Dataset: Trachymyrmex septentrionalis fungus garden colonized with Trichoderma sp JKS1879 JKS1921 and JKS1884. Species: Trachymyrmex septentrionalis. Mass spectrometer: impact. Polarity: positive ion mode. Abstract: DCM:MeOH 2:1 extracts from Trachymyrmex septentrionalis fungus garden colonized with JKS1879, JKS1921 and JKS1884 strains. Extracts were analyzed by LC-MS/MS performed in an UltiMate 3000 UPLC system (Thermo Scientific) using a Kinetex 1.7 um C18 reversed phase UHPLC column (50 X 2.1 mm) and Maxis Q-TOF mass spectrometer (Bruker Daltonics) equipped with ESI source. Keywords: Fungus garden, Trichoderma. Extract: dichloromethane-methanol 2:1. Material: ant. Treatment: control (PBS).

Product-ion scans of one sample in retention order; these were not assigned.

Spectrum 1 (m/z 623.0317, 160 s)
623.0312  100, 540.0056  96,
477.9893  38, 558.0161  31,
475.9919  22, 393.9701  18,
455.9877  17, 415.9740  12,
413.9784  10, 541.0105  10,
331.9531  10, 351.9608  8,
289.9428  7, 457.9800  6,
478.9875  6, 373.9597  4,
353.9553  4

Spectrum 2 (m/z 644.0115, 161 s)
644.0085  100, 602.0200  69,
603.0086  20, 639.9636  18,
562.0120  9, 455.9871  9,
538.0074  9, 540.0093  8,
320.9872  7, 393.9674  7,
582.0089  7, 637.9958  7,
144.0131  7, 617.9546  7,
98.9784  7, 290.9206  7,
374.9663  7, 511.2297  7

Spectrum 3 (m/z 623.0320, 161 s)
623.0320  100, 540.0062  96,
477.9891  35, 558.0167  33,
393.9709  23, 475.9934  21,
455.9865  17, 415.9722  13,
413.9760  12, 331.9539  11,
541.0082  11, 351.9589  7,
289.9428  5, 353.9555  5,
457.9845  5, 559.0233  4,
478.9826  4, 395.9674  4

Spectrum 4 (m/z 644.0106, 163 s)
644.0122  100, 602.0236  65,
603.0379  19, 637.9774  12,
521.9971  11, 518.0012  9,
582.0186  8, 540.0076  8,
617.9732  8, 477.9833  8,
519.9951  7, 442.9044  6,
129.1064  6, 352.0212  6,
541.9950  6, 127.9921  6,
228.1304  6, 132.0123  5

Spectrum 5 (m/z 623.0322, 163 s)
540.0050  100, 623.0305  97,
477.9890  42, 558.0157  31,
455.9859  21, 475.9924  21,
393.9704  20, 413.9766  15,
415.9707  14, 331.9519  12,
541.0092  10, 351.9582  8,
457.9818  7, 289.9427  6,
478.9883  6, 353.9557  5,
287.9470  5, 373.9642  4

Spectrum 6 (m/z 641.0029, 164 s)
602.0233  100, 603.0245  18,
641.0034  17, 540.0053  11,
604.0213  6, 341.2354  5,
582.0123  5, 342.1548  5,
617.9597  5, 267.9372  4,
500.9370  4, 636.2028  4,
205.9627  4, 385.2729  4,
402.8860  4, 425.8608  4,
507.1906  4, 625.2755  4

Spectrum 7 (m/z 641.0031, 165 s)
602.0233  100, 641.0031  21,
603.0314  12, 539.9955  7,
582.0217  7, 604.0368  6,
455.9959  6, 518.0153  5,
638.0008  5, 537.9959  5,
320.9845  4, 621.9787  4,
639.1938  4, 543.2853  4,
351.9604  4, 418.8770  4,
490.1643  4, 436.0037  3

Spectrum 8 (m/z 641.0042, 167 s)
602.0245  100, 603.0244  16,
622.0214  7, 540.0128  6,
455.9862  5, 311.9056  4,
321.1037  4, 327.9901  4,
600.4037  4, 393.9783  4,
477.9931  4, 330.9379  4,
354.9526  4, 131.0109  3,
422.9435  3, 242.1068  3,
371.0060  3, 112.8874  3

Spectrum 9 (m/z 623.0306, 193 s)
540.0055  100, 623.0320  84,
477.9886  37, 558.0165  33,
393.9697  23, 475.9915  22,
455.9879  18, 413.9757  13,
415.9726  13, 331.9537  12,
541.0084  10, 351.9604  8,
289.9438  7, 457.9859  6,
333.9495  5, 353.9562  5,
395.9655  5, 373.9617  4

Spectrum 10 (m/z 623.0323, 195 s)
540.0044  100, 623.0309  93,
477.9876  40, 558.0149  35,
393.9692  24, 475.9933  24,
455.9861  20, 413.9760  16,
415.9716  14, 541.0083  12,
331.9531  12, 351.9591  9,
289.9436  7, 457.9835  7,
353.9533  5, 559.0166  5,
287.9478  5, 373.9644  5

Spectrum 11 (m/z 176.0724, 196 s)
130.0688  100, 103.0589  16,
131.0733  11

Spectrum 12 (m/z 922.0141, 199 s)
922.0200  100, 203.0700  21,
763.2086  8, 221.0788  7,
557.1972  6, 114.0638  6,
383.1304  6, 551.1829  6,
693.8951  5, 532.1624  5,
790.0008  4, 225.1156  4,
563.2235  4, 558.1995  4,
443.1006  4, 566.0679  4,
396.1381  4, 457.0971  4

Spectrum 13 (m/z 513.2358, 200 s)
233.0703  100, 251.0812  30,
355.1423  24, 373.1520  23,
215.0610  18, 207.0908  8,
234.0749  8, 197.0489  7,
374.1580  4

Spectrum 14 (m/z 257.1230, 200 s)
233.0697  100, 207.0926  43,
141.0950  42, 251.0820  37,
215.0586  18, 189.0823  17,
234.0706  11, 197.0499  9,
95.0919  7, 205.0798  6,
171.0748  6, 123.0855  6,
142.0971  5, 237.0680  4,
252.0844  4, 113.1015  4,
208.0959  3

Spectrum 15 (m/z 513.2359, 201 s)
233.0702  100, 251.0804  36,
373.1527  22, 355.1424  22,
215.0598  17, 197.0496  10,
234.0725  9, 207.0915  7,
356.1461  5, 374.1567  4

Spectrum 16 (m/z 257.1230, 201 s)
233.0705  100, 251.0813  41,
207.0918  37, 141.0948  31,
189.0816  20, 215.0608  19,
234.0764  13, 205.0776  11,
95.0899  10, 145.0549  9,
171.0695  6, 202.1131  5,
208.0965  5, 123.1207  4,
187.0659  4, 252.0823  4,
197.0484  4, 238.0753  3

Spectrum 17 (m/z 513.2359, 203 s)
233.0708  100, 251.0799  43,
215.0621  30, 355.1485  20,
373.1537  20, 197.0516  13,
203.0686  13, 374.1700  9,
207.0896  8, 234.0672  8,
197.0325  7, 391.0147  7,
129.1041  6, 282.2917  6,
182.9231  6, 205.0707  6,
253.0709  6, 326.1047  6

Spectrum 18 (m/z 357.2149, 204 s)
216.1247  100, 202.1061  58,
123.1206  41, 159.0678  31,
217.1302  17, 145.0513  13,
233.0692  13, 251.0796  11,
102.0987  9, 162.0813  9,
254.1491  9, 242.1327  7,
176.0952  7, 234.0706  7,
216.0870  7, 124.1258  6,
338.1096  6, 270.9475  6

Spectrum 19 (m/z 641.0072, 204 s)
602.0209  100, 640.9976  22,
603.0267  18, 518.0082  10,
604.0077  10, 582.0171  8,
412.1000  7, 537.9999  7,
197.0535  7, 426.1518  6,
247.9014  6, 377.2700  6,
390.0888  6, 515.1522  6,
579.2407  6, 526.8123  6,
204.9850  6, 391.0548  6

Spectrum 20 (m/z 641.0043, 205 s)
602.0281  100, 233.0720  13,
603.0128  13, 641.0121  9,
637.9667  8, 459.9653  7,
395.2315  6, 518.0190  6,
604.0582  6, 582.0529  6,
517.9110  6, 597.0978  6,
626.3108  6, 631.4993  6,
381.1707  6, 184.0458  5,
450.9710  5, 539.9747  5

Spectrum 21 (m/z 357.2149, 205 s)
216.1262  100, 202.1089  59,
159.0672  28, 251.0831  19,
245.1507  16, 145.0533  13,
233.0727  11, 216.0925  9,
99.0507  8, 123.1215  8,
183.0275  8, 143.1036  6,
238.9515  6, 325.2152  6,
250.1539  5, 140.0367  5,
217.1360  5, 324.2173  5

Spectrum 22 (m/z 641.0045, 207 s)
602.0233  100, 603.0308  27,
539.9956  22, 582.0231  14,
500.0009  13, 562.0164  12,
447.4749  10, 248.0007  9,
350.0019  9, 577.7145  8,
242.9298  8, 265.0476  8,
455.8924  8, 184.0755  8

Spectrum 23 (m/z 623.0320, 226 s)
623.0326  100, 540.0059  96,
558.0172  34, 477.9899  34,
475.9932  21, 393.9700  20,
455.9870  19, 415.9714  12,
413.9773  11, 541.0092  10,
331.9537  9, 351.9566  7,
457.9839  6, 289.9425  6,
478.9865  4, 395.9684  4,
353.9518  4, 291.9378  4

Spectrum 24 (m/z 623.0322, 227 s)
623.0311  100, 540.0054  96,
477.9890  40, 558.0153  32,
475.9927  22, 393.9691  22,
455.9853  17, 415.9698  14,
413.9747  13, 541.0072  11,
331.9536  11, 351.9593  7,
457.9844  6, 289.9447  5,
269.9374  5, 395.9666  4,
291.9394  4, 559.0192  4

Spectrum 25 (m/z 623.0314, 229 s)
623.0317  100, 540.0057  97,
477.9895  41, 558.0172  35,
393.9697  23, 475.9932  20,
455.9849  19, 413.9779  13,
415.9722  13, 331.9534  12,
541.0093  11, 351.9580  8,
289.9419  6, 457.9819  6,
395.9673  5, 290.9259  4,
353.9544  4, 373.9636  4

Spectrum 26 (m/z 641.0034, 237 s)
602.0276  100, 640.9947  14,
455.9962  13, 603.0318  12,
539.9972  10, 582.0018  9,
605.0405  7, 337.0045  7,
619.9609  7, 251.0852  6,
211.1466  6, 398.8724  6,
517.9965  6, 313.2210  6,
354.2457  6, 226.0797  6,
347.1523  6, 155.0012  5

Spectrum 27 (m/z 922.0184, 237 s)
922.0272  100, 475.1657  10,
644.0181  9, 412.1163  7,
332.2237  7, 790.0037  6,
331.1960  6, 244.1016  5,
281.0234  5, 443.3871  5,
473.8245  5, 622.0320  5,
677.9637  5

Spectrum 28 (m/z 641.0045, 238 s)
602.0226  100, 641.0038  26,
603.0383  21, 154.0201  12,
323.0820  9, 241.1133  8,
534.7017  8, 373.9665  8,
220.0918  7, 562.0201  7,
608.2785  7, 379.0091  7,
429.7854  7, 263.9373  6,
320.9885  6, 288.9973  6,
359.2519  6, 271.0425  6

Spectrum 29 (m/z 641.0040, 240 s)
602.0196  100, 640.9995  20,
603.0269  17, 582.0154  16,
184.0705  13, 256.1672  10,
271.0390  9, 239.0850  9,
478.4445  8, 353.9132  7,
617.9776  7, 622.0328  7,
330.9922  7, 519.9854  7,
539.0115  7, 140.9885  7,
545.3008  7, 413.2766  6

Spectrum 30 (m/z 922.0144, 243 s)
922.0082  100, 231.0953  29,
635.2702  8, 789.9810  7,
677.9556  6, 209.1161  6,
686.6185  6, 340.2043  6,
301.1221  5, 627.2420  5,
325.1851  5, 713.0683  5,
640.7316  5, 902.1072  5,
685.8362  5, 789.9133  5,
473.4106  5, 549.0504  5

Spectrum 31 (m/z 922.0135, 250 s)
922.0190  100, 469.0112  7,
422.0022  6, 739.0622  6,
164.9272  5, 441.3147  5

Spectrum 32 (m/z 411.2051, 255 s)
261.1012  100, 243.0904  19,
262.1057  12, 207.0933  12,
279.1115  8, 225.0799  7,
219.0915  4, 189.0821  3

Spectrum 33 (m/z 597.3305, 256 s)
261.1013  100, 411.2049  44,
243.0913  17, 429.2151  15,
262.1035  13, 412.2106  13,
279.1120  11, 225.0788  4,
430.2213  3

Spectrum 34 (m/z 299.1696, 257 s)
261.1032  100, 141.1324  36,
262.1071  22, 243.0908  21,
169.1237  15, 189.0804  11,
219.0900  9, 279.1230  9,
279.1005  8, 231.0941  7,
225.0782  6, 202.1043  6,
281.1768  6, 193.1311  5,
216.1220  5, 124.1250  5,
165.0445  5, 207.0953  5

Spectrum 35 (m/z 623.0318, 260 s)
623.0316  100, 540.0052  98,
477.9886  39, 558.0168  29,
393.9702  21, 455.9860  21,
475.9925  20, 413.9760  14,
415.9728  12, 331.9538  11,
541.0099  10, 351.9592  10,
457.9826  6, 289.9414  5,
353.9552  4, 478.9926  4,
329.9563  4, 287.9461  4

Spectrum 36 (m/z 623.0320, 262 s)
623.0325  100, 540.0063  96,
477.9898  37, 558.0172  33,
475.9921  22, 393.9703  19,
455.9877  18, 415.9693  14,
413.9766  12, 541.0082  11,
331.9539  10, 351.9603  8,
289.9431  6, 457.9862  5,
333.9484  5, 395.9639  5,
478.9857  5, 287.9461  4

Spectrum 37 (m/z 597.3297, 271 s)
261.1010  100, 279.1115  40,
411.2025  27, 429.2126  22,
262.1052  14, 243.0902  8,
235.1214  7, 430.2198  6,
225.0815  5, 412.2089  4,
280.1114  4

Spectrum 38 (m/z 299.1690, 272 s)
261.1028  100, 279.1086  35,
235.1221  18, 109.1073  16,
151.1156  16, 262.1065  15,
169.1307  14, 105.0757  9,
284.1136  9, 243.0897  8,
280.1147  8, 202.1002  8,
217.1161  8, 258.1425  7,
260.1346  7, 215.1082  7,
263.1101  7, 177.0473  7

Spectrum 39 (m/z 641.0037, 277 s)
602.0186  100, 603.0270  20,
641.0043  17, 148.0093  12,
540.0355  11, 467.8969  11,
637.9729  11, 497.9851  10,
310.9718  10, 386.0367  9,
182.0390  8, 432.8137  7,
525.2432  7

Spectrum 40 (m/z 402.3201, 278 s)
211.2057  100, 400.3033  91,
402.3181  84, 193.1970  67,
144.1039  48, 325.2353  32,
109.1058  31, 95.0895  21,
212.2078  20, 223.2062  18,
194.2010  14, 111.1213  12,
97.1062  12, 123.1205  12,
137.1359  12, 205.1942  11,
257.2098  10, 326.2433  8

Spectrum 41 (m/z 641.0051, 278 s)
602.0215  100, 540.0071  26,
603.0129  19, 315.1598  14,
243.1001  11, 176.0769  11,
290.0764  10, 213.1301  10,
310.9422  10, 435.3030  10,
639.4085  10, 393.9112  9

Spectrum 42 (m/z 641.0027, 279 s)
602.0221  100, 603.0305  23,
640.9945  16, 622.0354  14,
97.0765  12, 383.2094  11,
540.0010  10, 282.1404  10,
316.9500  10, 339.0354  9,
419.0032  9, 232.9783  9,
415.0125  9, 288.9576  8,
452.9407  8, 281.0103  8,
637.9689  8, 204.9762  8

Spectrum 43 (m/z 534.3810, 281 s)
242.1765  100, 214.1805  82,
341.2452  33, 243.1753  32,
213.1622  21, 185.1664  19,
254.1630  19, 501.3497  16,
129.1055  15, 468.3218  15,
215.1964  14, 383.2752  13,
342.2415  12, 112.0923  12,
196.1767  12, 143.1186  11,
346.2518  11, 534.3769  11

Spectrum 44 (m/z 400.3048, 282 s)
211.2073  100, 400.3044  56,
193.1945  53, 137.1382  22,
109.1076  20, 123.1228  18,
144.1046  14, 97.1066  10,
212.2123  10, 257.2116  9,
124.1238  8, 194.1951  8,
133.9734  7, 95.0895  7,
239.2047  5, 211.1773  5,
149.1368  5, 331.9490  5

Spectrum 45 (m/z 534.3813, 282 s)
242.1763  100, 214.1811  85,
185.1669  38, 341.2424  31,
213.1623  22, 465.3216  21,
215.1828  20, 342.2489  17,
501.3580  17, 243.1783  16,
482.3380  16, 171.1129  14,
270.1978  14, 534.3839  13,
345.2446  12, 112.0851  11,
486.3315  10, 366.2459  10

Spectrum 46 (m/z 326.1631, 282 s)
326.1619  100, 242.1059  83,
243.0915  37, 252.0900  33,
159.0341  31, 244.1033  23,
245.0885  23, 158.0513  16,
161.0357  9, 225.0704  8,
168.0380  8, 139.0787  6,
103.0615  6, 160.0189  6,
242.0601  6, 259.1173  6,
158.9911  6, 197.0956  5

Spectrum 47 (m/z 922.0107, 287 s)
922.0100  100, 622.0449  12,
301.1443  6, 863.0803  5,
305.1247  5, 372.8367  5,
387.1151  5, 750.8836  5,
751.2679  5, 184.9857  4

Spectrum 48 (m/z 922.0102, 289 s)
922.0122  100, 305.1786  16,
789.9981  8, 176.0398  8,
433.2422  7, 203.0651  7,
298.8746  6, 341.1607  5,
319.1678  5, 318.0114  5,
522.9847  5, 595.0704  5,
666.8411  5, 117.0732  5,
914.2036  5

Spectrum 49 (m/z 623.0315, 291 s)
540.0059  100, 623.0315  95,
477.9888  38, 558.0160  33,
475.9940  24, 393.9706  24,
455.9873  20, 413.9750  16,
415.9718  12, 541.0098  11,
331.9524  11, 351.9588  10,
457.9818  7, 289.9417  6,
333.9515  5, 478.9885  5,
353.9556  5, 290.9255  4

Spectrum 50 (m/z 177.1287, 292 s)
107.0543  100, 135.0849  16,
108.0580  11, 149.0267  7,
150.0332  6, 111.0482  4,
121.0673  4, 142.9835  3

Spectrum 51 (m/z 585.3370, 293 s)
216.1243  100, 217.1300  18,
159.0660  16, 123.1242  14,
242.1377  12, 324.2099  11,
585.3384  10, 371.2168  10,
558.0270  10, 216.0895  6,
256.1095  4, 302.9959  4,
206.0978  4, 144.0623  4,
202.1031  4, 559.0243  4,
205.1129  4, 203.1181  4

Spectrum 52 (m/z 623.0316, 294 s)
540.0054  100, 623.0316  80,
477.9888  40, 558.0163  36,
475.9932  27, 393.9696  25,
455.9870  21, 415.9734  13,
413.9749  13, 331.9540  13,
541.0076  11, 351.9595  9,
289.9425  8, 457.9830  7,
353.9546  6, 395.9667  5,
373.9639  5, 333.9474  5

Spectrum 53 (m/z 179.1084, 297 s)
105.0754  100, 151.0782  70,
179.1087  35, 107.0553  27,
133.0703  22, 109.0699  18,
121.0364  17, 103.0611  15,
136.0549  11, 152.0822  11,
115.0629  10, 149.0239  10,
95.0538  9, 106.0750  8,
135.0763  6, 132.0631  6,
168.0725  6, 164.0886  5

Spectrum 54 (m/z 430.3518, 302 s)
430.3504  100, 353.2691  38,
144.1047  14, 251.2381  12,
283.1885  8, 135.1193  7,
97.1069  7, 354.2733  7,
297.2045  5, 233.2259  5,
177.1674  5, 171.0642  5,
195.1809  4, 355.2758  4,
111.1237  4, 95.0895  3,
125.1035  3, 129.0814  3

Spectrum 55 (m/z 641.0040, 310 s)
602.0195  100, 398.2381  26,
622.0306  23, 540.0120  21,
639.1509  17, 603.0220  17,
601.0816  15, 543.9379  15,
175.1143  14, 240.0371  13,
505.2254  13, 203.0636  12,
507.1523  12, 510.9303  12,
349.1394  11, 388.2026  11,
240.9098  11, 365.1707  11

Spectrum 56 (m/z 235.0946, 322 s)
121.0330  100, 149.0624  50,
107.0544  18, 111.0488  16,
107.0944  16, 187.0278  11,
227.0636  9, 191.0270  9,
231.0197  9, 216.1169  7,
143.0298  7, 222.1006  7,
136.0542  6, 159.0830  6,
173.0849  6, 115.0602  6,
139.0348  6, 201.0096  5

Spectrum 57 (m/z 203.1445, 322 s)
133.0683  100, 107.0530  55,
105.0751  26, 134.0705  19,
160.0898  11, 176.1149  11,
147.0785  10, 145.0717  7,
120.0592  7, 144.0682  6,
173.1035  6, 132.0631  6,
156.1789  6, 203.1421  6,
158.1034  5, 135.0818  5,
162.0992  5, 161.1000  5

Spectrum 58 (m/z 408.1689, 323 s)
149.0629  100, 259.0491  43,
315.1114  38, 121.0327  23,
287.0813  14, 167.0727  9,
297.0997  9, 150.0658  8,
217.0834  6, 241.0380  6,
316.1151  6, 195.1033  4,
269.0690  4, 279.0892  3

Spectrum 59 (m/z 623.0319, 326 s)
540.0055  100, 623.0320  92,
477.9883  38, 558.0170  30,
393.9698  21, 475.9938  21,
455.9880  18, 413.9752  15,
415.9712  12, 541.0065  12,
331.9524  11, 289.9455  7,
351.9621  7, 457.9842  5,
559.0172  5, 478.9911  5,
353.9547  4, 290.9278  4

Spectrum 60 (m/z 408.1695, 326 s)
149.0625  100, 315.1129  46,
259.0473  39, 217.0868  27,
121.0277  20, 287.0757  14,
167.0732  12, 390.2720  11,
316.1157  11, 241.0367  9,
297.1020  9, 269.0634  9,
167.0540  9, 150.0622  8,
279.0889  8, 242.0350  7,
315.0642  7, 260.0522  7

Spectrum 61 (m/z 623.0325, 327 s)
540.0055  100, 623.0317  88,
477.9886  39, 558.0157  34,
393.9701  23, 455.9851  22,
475.9937  20, 413.9756  16,
415.9706  15, 331.9528  13,
541.0094  12, 351.9600  9,
289.9429  8, 457.9821  6,
353.9534  5, 333.9487  5,
269.9371  5, 478.9805  4

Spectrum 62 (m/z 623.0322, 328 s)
540.0052  100, 623.0312  87,
558.0165  38, 477.9882  37,
393.9690  23, 475.9930  22,
455.9878  21, 415.9704  17,
413.9767  15, 541.0073  14,
331.9522  11, 351.9595  9,
289.9412  7, 457.9851  6,
478.9852  5, 353.9562  5,
287.9471  5, 291.9387  5

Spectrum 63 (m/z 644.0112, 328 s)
286.9909  100, 283.0188  90,
641.2618  30, 304.9997  25,
287.9924  18, 642.2698  17,
361.2782  15, 644.0176  12,
339.0511  7, 265.0058  6,
199.1473  5, 117.0704  5,
284.0136  5, 461.2262  5,
203.0532  5, 453.1819  4,
104.1146  4, 129.0574  4

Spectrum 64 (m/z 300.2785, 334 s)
140.1459  100, 298.3078  34,
209.1516  22, 141.1490  18,
235.1734  13, 275.1964  10,
210.1488  10, 247.0914  8,
300.2827  8, 109.1081  7,
236.1659  7, 261.1789  7,
145.0536  7, 216.1517  7,
282.3112  6, 229.0840  6,
177.1688  6, 298.2585  5

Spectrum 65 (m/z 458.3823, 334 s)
458.3846  100, 144.1068  37,
381.2957  36, 382.2989  13,
269.1751  9, 311.2242  9,
283.1935  9, 97.1040  8,
279.2650  7, 443.2209  7,
107.0939  7, 125.1407  7,
261.2542  6, 220.0368  6,
111.1219  6, 149.1372  6,
184.0766  6, 229.9807  6

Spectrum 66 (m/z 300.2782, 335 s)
140.1465  100, 298.3151  42,
235.1681  35, 209.1527  34,
141.1497  22, 275.1980  21,
123.1208  19, 282.3105  15,
283.3214  14, 263.7272  12,
300.2751  11, 190.9622  10,
236.1693  9, 116.1207  8,
145.1042  8, 192.9533  8,
96.0967  7, 163.1136  7

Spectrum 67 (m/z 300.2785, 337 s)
140.1475  100, 298.3091  23,
209.1493  16, 167.0744  10,
235.1640  9, 149.1370  8,
107.0687  8, 275.2050  8,
282.3172  6, 159.0685  6,
100.0763  6, 228.9794  5,
267.9912  5, 141.1481  5,
194.1139  5, 245.1465  5,
256.1135  5, 171.1289  5

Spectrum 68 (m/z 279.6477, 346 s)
184.0762  100, 240.1007  72,
125.0037  56, 181.0298  29,
216.9824  26, 228.9826  23,
145.0525  15, 254.9949  15,
224.1084  14, 185.0760  13,
149.0311  13, 139.0334  9,
184.0526  9, 107.0899  8,
118.9241  8, 123.1196  8,
190.9738  7, 132.0120  7

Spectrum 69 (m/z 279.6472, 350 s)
184.0755  100, 104.1095  22,
228.9792  20, 240.1019  19,
149.0182  18, 167.0268  16,
216.9852  12, 190.9691  10,
125.0058  9, 112.9924  9,
185.0799  9, 181.0302  9,
192.9613  8, 163.0240  8,
198.9709  6, 172.9522  6,
131.0109  6, 244.0220  6

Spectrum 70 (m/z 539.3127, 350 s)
483.2483  100, 104.1121  34,
146.9849  18, 484.2504  11,
337.2744  11, 473.2031  4

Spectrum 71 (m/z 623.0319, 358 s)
623.0323  100, 540.0047  95,
477.9879  34, 558.0140  29,
393.9689  21, 455.9850  19,
475.9916  18, 415.9702  12,
413.9753  12, 541.0073  11,
331.9522  8, 351.9575  8,
457.9834  6, 289.9456  6,
287.9487  4, 353.9516  4,
559.0198  4, 395.9633  4

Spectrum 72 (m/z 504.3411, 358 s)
365.2671  100, 184.0743  75,
181.0277  32, 125.0048  25,
504.3403  24, 104.1127  22,
240.0991  16, 366.2686  13,
175.1507  12, 306.2736  8,
363.2896  8, 109.1050  6,
95.0957  5, 161.1302  4,
123.1337  4, 185.0746  4,
135.1185  4, 263.2330  4

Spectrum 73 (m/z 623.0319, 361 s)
540.0060  100, 623.0314  98,
477.9890  37, 558.0163  31,
393.9703  24, 475.9934  21,
455.9880  18, 413.9741  16,
415.9720  15, 331.9536  13,
541.0076  12, 351.9592  8,
457.9828  7, 353.9550  7,
291.9392  5, 559.0207  5,
269.9368  5, 289.9434  5

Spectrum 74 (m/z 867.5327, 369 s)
498.2900  100, 612.4056  65,
711.4036  56, 413.2389  47,
608.3760  34, 839.5364  33,
300.1537  28, 381.2488  27,
523.3223  27, 499.2914  24,
810.4721  23, 613.4078  22,
712.4095  21, 296.1960  21,
840.5389  17, 736.4377  14,
509.3059  13, 412.2543  11
